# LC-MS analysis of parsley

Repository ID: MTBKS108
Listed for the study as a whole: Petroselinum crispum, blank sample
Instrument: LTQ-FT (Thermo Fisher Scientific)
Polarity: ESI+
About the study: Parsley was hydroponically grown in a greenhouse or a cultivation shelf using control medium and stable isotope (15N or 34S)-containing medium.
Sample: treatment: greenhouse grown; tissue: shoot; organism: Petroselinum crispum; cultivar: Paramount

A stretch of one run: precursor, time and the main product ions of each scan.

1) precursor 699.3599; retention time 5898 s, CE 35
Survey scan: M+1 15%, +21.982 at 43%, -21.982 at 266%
"499.179","100"|"500.318","59"|"681.131","53"|"662.473","47"|"498.199","46"|"437.234","31"|"501.220","26"|"497.263","26"|"681.824","24"|"237.154","23"|"325.047","22"|"641.416","20"|"236.018","19"|"457.181","18"|"625.291","14"|"655.426","14"|"324.273","13"|"663.304","13"

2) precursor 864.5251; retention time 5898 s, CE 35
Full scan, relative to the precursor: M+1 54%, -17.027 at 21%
"848.200","100"|"684.147","65"|"847.430","51"|"805.422","21"|"683.294","16"|"791.358","15"|"637.431","13"|"484.760","12"|"675.783","11"|"501.336","11"|"520.360","10"|"819.537","9"|"666.044","8"|"278.335","6"|"821.345","5"|"765.396","5"|"591.416","5"|"829.159","5"

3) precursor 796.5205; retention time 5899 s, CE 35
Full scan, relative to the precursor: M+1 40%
"779.376","100"|"737.460","38"|"744.071","37"|"695.939","36"|"607.311","33"|"519.250","29"|"723.415","29"|"565.196","28"|"621.189","27"|"646.401","26"|"619.727","25"|"780.362","24"|"711.473","24"|"242.935","24"|"581.085","23"|"715.039","23"|"537.317","22"|"589.452","22"

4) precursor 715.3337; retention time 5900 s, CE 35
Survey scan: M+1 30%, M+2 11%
"697.355","100"|"519.543","96"|"698.315","65"|"699.419","59"|"658.249","36"|"513.461","34"|"599.972","30"|"466.345","29"|"491.511","26"|"666.310","25"|"641.454","24"|"296.923","21"|"490.867","21"|"428.791","18"|"655.503","16"|"405.243","16"|"450.501","15"|"544.069","14"

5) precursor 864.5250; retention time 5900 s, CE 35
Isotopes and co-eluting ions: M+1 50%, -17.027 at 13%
"847.995","100"|"684.235","29"|"683.594","23"|"502.449","19"|"666.012","17"|"520.383","16"|"744.237","13"|"501.317","11"|"647.810","8"|"519.107","7"|"829.954","6"|"723.395","6"|"791.485","6"|"665.105","5"|"775.310","5"|"641.308","5"|"499.740","5"|"735.002","5"

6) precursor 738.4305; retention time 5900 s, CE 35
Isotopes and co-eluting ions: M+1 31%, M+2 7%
"543.144","100"|"542.217","72"|"541.565","52"|"540.943","48"|"279.134","39"|"234.940","24"|"369.107","22"|"722.120","22"|"325.189","20"|"367.085","16"|"237.108","15"|"306.363","15"|"280.133","12"|"498.816","11"|"704.229","10"|"704.982","10"|"517.396","10"|"597.550","9"

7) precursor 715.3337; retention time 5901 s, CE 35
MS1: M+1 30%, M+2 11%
"699.489","100"|"698.658","96"|"657.255","76"|"565.044","51"|"643.407","42"|"583.492","35"|"521.183","33"|"491.271","32"|"655.210","32"|"642.625","31"|"524.299","29"|"453.274","28"|"506.948","27"|"628.260","26"|"658.013","25"|"374.837","25"|"505.319","24"|"351.199","24"

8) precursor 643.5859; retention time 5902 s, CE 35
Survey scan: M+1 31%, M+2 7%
"625.479","100"|"626.371","24"|"599.306","23"|"569.582","19"|"611.485","15"|"335.379","14"|"413.328","14"|"624.439","14"|"421.257","11"|"527.360","11"|"397.192","10"|"474.999","10"|"345.031","9"|"609.520","9"|"489.448","9"|"457.079","9"|"297.137","9"|"608.470","9"

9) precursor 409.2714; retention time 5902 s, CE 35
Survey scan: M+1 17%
"391.357","100"|"351.370","43"|"394.241","25"|"390.674","25"|"363.072","21"|"277.149","17"|"229.280","17"|"373.417","17"|"315.247","15"|"263.271","15"|"349.429","14"|"300.153","13"|"287.207","13"|"243.035","13"|"381.142","13"|"280.162","12"|"251.201","12"|"365.301","12"

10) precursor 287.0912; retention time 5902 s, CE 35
"203.008","100"|"201.052","7"|"201.919","3"

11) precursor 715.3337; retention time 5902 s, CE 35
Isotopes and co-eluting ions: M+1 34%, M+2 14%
"520.233","100"|"698.556","92"|"699.413","76"|"453.236","61"|"657.424","56"|"519.309","54"|"687.474","40"|"680.991","37"|"629.514","37"|"340.983","37"|"505.239","35"|"491.250","34"|"265.132","33"|"565.042","32"|"643.572","31"|"411.080","30"|"593.066","29"|"658.561","28"

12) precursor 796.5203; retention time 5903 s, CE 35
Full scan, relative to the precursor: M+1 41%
"636.507","100"|"739.630","72"|"660.361","69"|"623.683","68"|"646.478","65"|"762.975","55"|"498.259","54"|"512.385","52"|"327.327","46"|"747.065","46"|"601.689","44"|"767.127","44"|"401.300","42"|"418.353","41"|"745.007","40"|"546.143","39"|"635.446","36"|"393.290","36"

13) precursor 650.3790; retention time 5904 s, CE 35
"453.042","100"|"191.004","20"|"278.962","20"|"410.935","19"|"615.111","17"|"235.017","16"|"614.393","9"|"322.942","7"|"309.036","7"|"632.400","6"|"263.051","5"|"352.923","5"|"221.219","5"|"367.273","4"|"264.957","4"|"413.038","4"|"613.470","3"

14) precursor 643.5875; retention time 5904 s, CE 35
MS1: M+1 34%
"625.429","100"|"583.461","29"|"365.265","28"|"585.480","27"|"555.261","19"|"437.445","18"|"383.170","17"|"611.301","16"|"356.217","13"|"341.041","13"|"557.497","12"|"510.789","12"|"483.331","10"|"580.470","10"|"392.255","10"|"435.460","10"|"417.037","9"|"397.139","9"

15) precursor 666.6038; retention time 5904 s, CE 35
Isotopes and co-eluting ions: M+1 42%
"648.377","100"|"649.053","39"|"388.254","36"|"630.933","36"|"613.316","29"|"478.354","22"|"577.152","19"|"452.545","18"|"535.129","17"|"617.404","16"|"606.310","16"|"309.323","15"|"398.961","14"|"227.262","13"|"634.368","13"|"635.407","13"|"504.396","13"|"607.208","12"

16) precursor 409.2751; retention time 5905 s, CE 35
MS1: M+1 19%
"391.383","100"|"390.710","30"|"229.174","27"|"351.300","24"|"221.243","19"|"353.387","16"|"335.084","15"|"279.344","14"|"307.252","14"|"211.213","13"|"191.149","13"|"349.188","13"|"287.195","11"|"309.341","11"|"192.901","10"|"215.153","10"|"237.189","10"|"300.166","9"

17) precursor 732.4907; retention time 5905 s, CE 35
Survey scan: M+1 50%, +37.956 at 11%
"715.417","100"|"679.464","54"|"535.530","42"|"714.697","35"|"503.323","33"|"534.879","19"|"696.263","13"|"647.407","13"|"697.145","12"|"629.288","11"|"713.557","9"|"547.174","9"|"265.093","8"|"485.313","7"|"585.835","7"|"665.288","6"|"620.711","6"|"671.492","6"

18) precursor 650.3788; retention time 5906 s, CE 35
"453.112","100"|"614.727","20"|"235.004","19"|"191.080","16"|"278.952","12"|"411.039","12"|"309.101","10"|"323.044","7"|"265.111","7"|"352.835","5"|"632.505","4"|"366.980","4"|"221.110","4"|"631.614","3"

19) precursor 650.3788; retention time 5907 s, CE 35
"271.090","100"|"519.078","62"|"453.066","17"|"454.094","14"|"615.649","5"|"565.093","5"|"433.174","5"|"234.908","4"|"475.133","4"

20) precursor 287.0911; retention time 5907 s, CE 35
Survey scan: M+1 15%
"202.956","100"|"200.984","4"

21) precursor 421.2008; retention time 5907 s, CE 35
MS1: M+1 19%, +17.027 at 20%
"337.265","100"|"403.322","45"|"391.278","30"|"287.189","29"|"361.269","22"|"363.236","21"|"402.346","20"|"186.951","15"|"353.168","10"|"325.227","9"|"174.906","8"|"349.146","8"|"217.158","8"|"321.125","8"|"335.172","7"|"371.755","6"|"275.247","5"|"375.439","5"

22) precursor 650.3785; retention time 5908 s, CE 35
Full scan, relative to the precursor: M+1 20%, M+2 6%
"271.074","100"|"519.172","64"|"453.084","28"|"454.166","21"|"565.065","6"|"190.967","6"|"234.988","6"|"433.063","6"|"615.917","5"|"475.071","4"|"278.873","4"|"410.946","3"

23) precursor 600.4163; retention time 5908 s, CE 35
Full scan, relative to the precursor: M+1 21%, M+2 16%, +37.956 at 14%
"582.468","100"|"516.406","99"|"583.404","46"|"351.394","38"|"379.460","33"|"585.527","23"|"432.114","20"|"199.228","20"|"457.236","18"|"564.247","17"|"366.702","17"|"189.117","17"|"343.211","15"|"301.194","15"|"249.174","15"|"376.155","15"|"572.533","15"|"557.332","14"

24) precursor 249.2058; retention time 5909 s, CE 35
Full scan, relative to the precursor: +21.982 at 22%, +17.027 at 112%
"172.900","100"|"114.950","30"|"116.851","16"|"231.012","14"|"174.869","12"|"100.983","6"|"191.039","3"

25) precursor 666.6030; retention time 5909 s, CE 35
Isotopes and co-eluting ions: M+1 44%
"648.391","100"|"649.350","64"|"311.346","52"|"613.381","29"|"287.046","29"|"536.290","20"|"606.413","18"|"620.610","16"|"630.596","15"|"619.826","14"|"611.829","13"|"412.429","13"|"621.864","13"|"338.096","13"|"631.500","12"|"283.207","12"|"362.112","11"|"624.537","11"

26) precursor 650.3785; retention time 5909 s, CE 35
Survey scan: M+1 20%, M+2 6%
"520.114","100"|"271.065","95"|"272.019","89"|"453.066","67"|"455.212","54"|"454.195","49"|"519.139","32"|"616.674","26"|"234.952","22"|"190.882","17"|"434.096","12"|"310.997","10"|"413.199","9"|"237.051","9"|"634.748","8"|"280.991","8"|"411.109","7"|"322.966","6"

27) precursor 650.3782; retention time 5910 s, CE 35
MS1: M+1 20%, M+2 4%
"271.076","100"|"272.066","94"|"520.184","89"|"453.053","81"|"454.136","62"|"455.071","57"|"519.190","23"|"191.017","23"|"234.940","21"|"616.827","20"|"278.954","16"|"412.261","15"|"616.084","11"|"434.067","11"|"311.082","11"|"192.028","10"|"322.895","9"|"411.095","8"

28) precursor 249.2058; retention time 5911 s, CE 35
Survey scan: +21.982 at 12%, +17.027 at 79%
"173.072","100"|"114.873","40"|"116.902","18"|"231.128","13"|"100.907","8"|"175.001","6"|"191.222","5"|"203.210","3"|"189.010","3"

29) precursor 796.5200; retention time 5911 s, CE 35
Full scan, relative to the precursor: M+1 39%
"471.112","100"|"365.955","78"|"651.465","66"|"447.216","54"|"250.868","54"|"666.335","53"|"297.162","47"|"636.476","46"|"436.152","43"|"522.531","40"|"358.427","39"|"634.459","39"|"752.522","39"|"668.523","33"|"781.505","32"|"539.686","31"|"611.184","28"|"736.869","28"

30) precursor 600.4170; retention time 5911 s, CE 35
"582.498","100"|"583.322","58"|"516.449","42"|"564.300","24"|"460.499","24"|"273.279","24"|"556.785","23"|"271.244","21"|"567.396","21"|"363.033","20"|"237.119","18"|"523.290","18"|"365.361","17"|"572.683","16"|"581.897","16"|"551.097","16"|"411.377","16"|"305.281","15"
